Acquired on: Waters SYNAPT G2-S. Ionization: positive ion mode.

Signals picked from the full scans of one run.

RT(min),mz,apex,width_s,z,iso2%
7.18,340.137,4.3e2,9,-,-
7.19,383.203,1.2e3,6,-,-
7.19,276.119,1.1e3,7,-,-
7.19,213.123,1.1e3,9,-,-
7.19,260.124,8.6e2,10,-,-
7.19,274.110,6.7e2,6,-,-
7.19,130.050,6.4e2,5,-,-
7.19,283.115,6.1e2,4,-,-
7.19,264.119,5.6e2,4,-,-
7.19,326.133,5.3e2,7,-,-
7.19,251.103,5.1e2,10,-,-
7.19,285.144,5.0e2,20,-,-
7.19,232.119,4.9e2,7,-,-
7.19,133.065,4.9e2,15,-,-
7.19,201.087,4.8e2,6,-,-
7.19,158.080,4.5e2,7,-,-
7.19,257.083,4.2e2,9,-,-
7.19,310.139,4.1e2,6,-,-
7.19,597.302,4.1e2,8,-,-
7.21,275.159,1.9e3,6,1,-
7.21,256.118,1.1e3,6,-,-
7.21,301.139,1.0e3,6,-,-
7.21,212.091,7.0e2,9,-,-
7.21,339.096,7.0e2,4,-,-
7.21,467.249,6.3e2,5,-,-
7.21,362.175,6.0e2,18,-,-
7.21,132.077,5.7e2,28,-,-
7.21,298.097,5.2e2,7,-,-
7.23,211.058,1.4e3,5,-,-
7.23,229.132,1.3e3,5,-,-
7.23,268.118,1.2e3,6,-,-
7.23,299.154,7.2e2,6,-,-
7.23,471.207,7.2e2,6,-,-
7.23,114.066,5.9e2,10,-,-
7.23,370.149,5.6e2,13,-,-
7.24,296.160,1.8e3,10,1,-
7.24,144.102,1.1e3,9,-,-
7.24,380.154,9.5e2,6,-,-
7.24,247.129,7.7e2,13,-,-
7.24,269.148,6.0e2,12,-,-
